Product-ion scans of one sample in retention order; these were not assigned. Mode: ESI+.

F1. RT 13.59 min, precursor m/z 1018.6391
335.261 → 39 / 410.353 → 32 / 447.262 → 32 / 482.258 → 57 / 505.864 → 26 / 509.324 → 41 / 510.366 → 22 / 531.359 → 1000 / 532.345 → 992 / 533.295 → 37 / 561.473 → 22 / 661.392 → 35 / 662.364 → 62 / 689.594 → 40 / 691.470 → 106 / 693.433 → 31 / 721.336 → 94 / 723.395 → 59 / 727.767 → 22 / 741.253 → 26 / 812.337 → 32 / 844.478 → 116 / 859.635 → 36 / 917.259 → 47 / 958.478 → 34 / 959.649 → 28 / 1000.427 → 40 / 1001.037 → 28

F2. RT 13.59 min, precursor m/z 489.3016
319.109 → 79 / 320.112 → 225 / 321.114 → 192 / 375.170 → 123 / 376.174 → 647 / 377.177 → 1000 / 432.232 → 38 / 433.240 → 101

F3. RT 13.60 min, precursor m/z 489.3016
362.363 → 43 / 376.265 → 30 / 377.334 → 112 / 400.901 → 37 / 420.695 → 43 / 431.123 → 35 / 432.291 → 281 / 433.269 → 1000 / 434.130 → 54 / 472.482 → 42

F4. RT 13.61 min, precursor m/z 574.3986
202.184 → 87 / 261.228 → 100 / 359.189 → 78 / 368.189 → 82 / 374.463 → 67 / 380.269 → 59 / 381.404 → 69 / 403.338 → 66 / 416.187 → 77 / 430.383 → 178 / 441.139 → 96 / 458.380 → 79 / 472.526 → 183 / 478.696 → 187 / 482.450 → 76 / 486.706 → 136 / 487.323 → 105 / 501.364 → 87 / 505.356 → 77 / 528.403 → 87 / 529.464 → 202 / 530.455 → 110 / 538.522 → 162 / 542.435 → 79 / 555.374 → 71 / 556.520 → 1000 / 557.441 → 380 / 558.539 → 62

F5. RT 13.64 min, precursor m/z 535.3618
432.402 → 24 / 433.230 → 101 / 434.216 → 184 / 489.336 → 264 / 490.285 → 1000 / 491.143 → 32

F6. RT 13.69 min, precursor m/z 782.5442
107.035 → 24 / 123.928 → 25 / 154.153 → 26 / 184.072 → 92 / 233.223 → 34 / 236.179 → 23 / 243.210 → 35 / 261.220 → 63 / 279.232 → 100 / 319.107 → 102 / 363.871 → 30 / 375.170 → 1000 / 431.232 → 308 / 602.131 → 27 / 651.409 → 24 / 684.855 → 26

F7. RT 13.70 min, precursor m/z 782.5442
184.103 → 54 / 219.256 → 60 / 243.224 → 68 / 261.203 → 82 / 278.307 → 228 / 279.159 → 186 / 296.228 → 1000 / 333.063 → 43 / 375.289 → 543 / 422.290 → 51 / 430.330 → 64 / 431.243 → 924 / 483.465 → 65 / 487.371 → 650 / 502.415 → 48 / 503.795 → 98 / 521.797 → 40 / 561.138 → 42 / 597.391 → 57 / 602.473 → 71 / 682.266 → 31 / 723.621 → 31 / 739.399 → 51 / 746.837 → 55 / 747.816 → 60 / 750.713 → 85 / 765.734 → 124 / 774.068 → 159

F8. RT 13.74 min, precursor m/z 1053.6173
266.820 → 221 / 525.256 → 61 / 531.280 → 245 / 545.552 → 495 / 546.235 → 83 / 622.347 → 127 / 826.616 → 87 / 841.711 → 272 / 966.473 → 190 / 979.439 → 89 / 992.646 → 104 / 995.694 → 1000 / 997.649 → 515 / 1017.504 → 281 / 1030.875 → 192 / 1037.631 → 68

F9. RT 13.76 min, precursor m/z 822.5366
318.280 → 30 / 336.196 → 103 / 393.316 → 23 / 460.380 → 24 / 467.352 → 21 / 492.345 → 37 / 509.378 → 29 / 512.623 → 36 / 525.277 → 65 / 596.394 → 25 / 599.511 → 30 / 606.578 → 20 / 637.777 → 41 / 721.476 → 26 / 722.620 → 22 / 743.392 → 31 / 760.525 → 27 / 762.691 → 36 / 786.791 → 47 / 804.550 → 1000 / 805.510 → 189 / 815.348 → 21 / 822.526 → 523

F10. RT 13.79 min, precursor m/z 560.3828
264.163 → 176 / 265.098 → 118 / 266.177 → 1000 / 282.323 → 132 / 284.317 → 224 / 298.238 → 153 / 318.255 → 242 / 335.272 → 135 / 355.297 → 228 / 364.917 → 145 / 374.454 → 237 / 376.349 → 160 / 389.182 → 244 / 393.415 → 172 / 431.140 → 119 / 445.515 → 111 / 451.188 → 198 / 463.515 → 111 / 488.310 → 245 / 505.289 → 230 / 516.469 → 217 / 520.187 → 121 / 525.848 → 448 / 526.556 → 143 / 527.455 → 220 / 542.834 → 299 / 543.633 → 883 / 544.451 → 110

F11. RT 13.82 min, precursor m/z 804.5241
280.346 → 277 / 318.361 → 1000 / 348.131 → 147 / 352.773 → 507 / 475.367 → 121 / 488.488 → 258 / 491.405 → 183 / 496.590 → 104 / 508.278 → 102 / 514.310 → 101 / 544.660 → 358 / 566.444 → 220 / 619.600 → 452 / 630.507 → 135 / 651.360 → 100 / 664.814 → 271 / 674.785 → 245 / 702.234 → 94 / 713.198 → 128 / 717.113 → 245 / 745.599 → 320 / 748.259 → 134 / 760.547 → 276 / 763.139 → 179 / 768.569 → 272 / 771.132 → 117 / 786.447 → 579 / 787.480 → 206

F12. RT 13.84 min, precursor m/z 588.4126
218.131 → 82 / 225.190 → 51 / 277.210 → 44 / 294.135 → 169 / 309.193 → 75 / 413.458 → 50 / 433.387 → 56 / 448.692 → 74 / 473.515 → 42 / 487.468 → 110 / 488.224 → 71 / 489.490 → 55 / 518.478 → 44 / 525.468 → 78 / 528.298 → 41 / 531.186 → 132 / 542.685 → 44 / 543.373 → 71 / 544.395 → 53 / 545.802 → 99 / 552.855 → 686 / 553.694 → 75 / 556.618 → 135 / 561.200 → 50 / 569.408 → 119 / 570.414 → 1000 / 571.347 → 548 / 573.396 → 72

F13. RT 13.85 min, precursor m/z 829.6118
94.131 → 30 / 110.988 → 40 / 129.886 → 37 / 143.051 → 35 / 184.070 → 37 / 185.152 → 38 / 259.809 → 36 / 306.061 → 36 / 341.252 → 42 / 342.260 → 74 / 375.147 → 54 / 384.845 → 39 / 464.469 → 40 / 531.259 → 670 / 532.262 → 1000 / 570.643 → 43 / 619.794 → 36 / 811.499 → 102

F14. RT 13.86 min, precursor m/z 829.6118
341.258 → 22 / 342.287 → 46 / 343.318 → 23 / 531.259 → 603 / 532.262 → 1000 / 532.986 → 48 / 644.657 → 21 / 811.589 → 104 / 812.495 → 23 / 829.602 → 168

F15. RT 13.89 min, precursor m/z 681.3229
194.213 → 84 / 194.943 → 1000 / 223.185 → 48 / 227.173 → 26 / 250.101 → 72 / 275.272 → 42 / 337.371 → 91 / 401.150 → 56 / 421.364 → 40 / 475.877 → 53 / 511.793 → 65 / 527.436 → 34 / 568.377 → 28 / 607.842 → 32 / 617.399 → 71 / 623.570 → 72 / 625.047 → 83 / 625.665 → 36 / 634.383 → 61 / 637.186 → 132 / 663.572 → 54

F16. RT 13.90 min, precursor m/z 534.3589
315.140 → 21 / 320.114 → 41 / 321.116 → 24 / 375.173 → 116 / 376.174 → 746 / 377.177 → 1000 / 431.228 → 63 / 432.236 → 422 / 433.240 → 976 / 488.300 → 57 / 489.302 → 444 / 534.359 → 79

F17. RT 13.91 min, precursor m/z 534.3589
432.247 → 86 / 433.230 → 171 / 488.335 → 191 / 489.308 → 1000

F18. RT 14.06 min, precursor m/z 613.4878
187.082 → 338 / 301.358 → 533 / 337.255 → 931 / 409.298 → 756 / 478.369 → 363 / 505.128 → 141 / 527.219 → 1000 / 529.440 → 559 / 531.234 → 791 / 550.258 → 327 / 555.505 → 611 / 557.216 → 443 / 570.372 → 420 / 571.337 → 483 / 596.292 → 220

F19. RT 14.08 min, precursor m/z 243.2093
95.053 → 56 / 104.998 → 57 / 116.950 → 21 / 145.127 → 400 / 159.122 → 1000 / 161.044 → 217 / 187.172 → 595 / 189.173 → 53

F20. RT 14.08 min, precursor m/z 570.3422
104.107 → 54 / 124.999 → 51 / 184.073 → 1000 / 185.076 → 335 / 186.077 → 182

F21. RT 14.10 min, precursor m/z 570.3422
183.991 → 610 / 185.044 → 214 / 186.050 → 155 / 385.296 → 52 / 514.275 → 119 / 550.446 → 34 / 551.432 → 95 / 552.366 → 1000 / 553.387 → 64

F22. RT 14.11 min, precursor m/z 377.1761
263.046 → 34 / 264.049 → 111 / 265.051 → 153 / 319.108 → 26 / 320.112 → 280 / 321.115 → 747 / 377.177 → 1000

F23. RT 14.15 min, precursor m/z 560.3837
197.014 → 40 / 203.015 → 156 / 211.094 → 260 / 214.261 → 129 / 261.159 → 80 / 264.058 → 332 / 296.123 → 252 / 309.037 → 70 / 315.047 → 114 / 329.351 → 251 / 356.154 → 58 / 386.347 → 167 / 405.349 → 65 / 408.119 → 88 / 435.410 → 303 / 439.344 → 144 / 481.137 → 153 / 483.477 → 104 / 487.419 → 1000 / 501.518 → 201 / 508.457 → 94 / 515.143 → 103 / 517.428 → 249 / 525.348 → 97 / 527.657 → 80 / 528.596 → 106 / 542.052 → 562 / 542.840 → 364

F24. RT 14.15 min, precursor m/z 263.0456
108.984 → 41 / 112.975 → 21 / 123.159 → 22 / 137.066 → 50 / 147.066 → 23 / 149.064 → 84 / 151.007 → 51 / 161.101 → 81 / 163.079 → 153 / 165.153 → 118 / 175.159 → 97 / 179.228 → 29 / 181.174 → 20 / 189.107 → 39 / 202.829 → 34 / 244.227 → 44 / 245.147 → 1000

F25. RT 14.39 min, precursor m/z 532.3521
319.108 → 28 / 320.112 → 46 / 375.171 → 522 / 376.174 → 1000 / 431.233 → 247 / 432.237 → 971 / 487.298 → 32 / 488.299 → 379

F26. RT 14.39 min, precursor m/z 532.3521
431.237 → 61 / 432.218 → 200 / 487.405 → 152 / 488.285 → 1000

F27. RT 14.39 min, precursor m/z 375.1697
263.046 → 507 / 319.108 → 1000 / 375.171 → 554

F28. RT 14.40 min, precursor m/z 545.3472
184.013 → 1000 / 185.065 → 118 / 266.068 → 74 / 526.394 → 707 / 527.389 → 654 / 528.396 → 20

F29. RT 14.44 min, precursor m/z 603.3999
165.146 → 81 / 191.155 → 79 / 263.239 → 121 / 267.262 → 80 / 293.201 → 100 / 294.291 → 81 / 316.276 → 113 / 319.251 → 85 / 418.455 → 89 / 485.544 → 202 / 487.214 → 76 / 503.381 → 74 / 518.312 → 111 / 529.463 → 166 / 543.306 → 247 / 544.373 → 160 / 545.475 → 289 / 547.224 → 1000 / 559.081 → 106 / 560.381 → 75 / 561.359 → 246 / 567.480 → 216 / 568.596 → 361 / 581.529 → 342 / 584.563 → 115 / 585.595 → 365 / 586.534 → 504 / 594.420 → 236

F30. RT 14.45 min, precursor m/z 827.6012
285.000 → 71 / 341.090 → 362 / 407.326 → 85 / 435.153 → 79 / 481.857 → 114 / 501.670 → 133 / 520.532 → 131 / 531.354 → 931 / 532.163 → 1000 / 535.338 → 114 / 558.562 → 128 / 626.528 → 348 / 692.667 → 195 / 721.213 → 73 / 726.571 → 237 / 729.698 → 136 / 746.696 → 105 / 753.613 → 168 / 754.639 → 79 / 764.702 → 110 / 765.616 → 158 / 771.253 → 111 / 772.370 → 80 / 792.492 → 225 / 796.611 → 158 / 799.472 → 129 / 809.815 → 267 / 810.963 → 156

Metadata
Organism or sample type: Mus musculus
Mass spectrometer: LTQ Orbitrap Velos
This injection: extract: MPLEx chloroform/methanol, lipid phase; method: LC-MS/MS lipidomics, positive mode, C18 150 mm; strain: C57BL/6J; time: 6 days; material: brain cortex; treatment: mock (PBS)
Title: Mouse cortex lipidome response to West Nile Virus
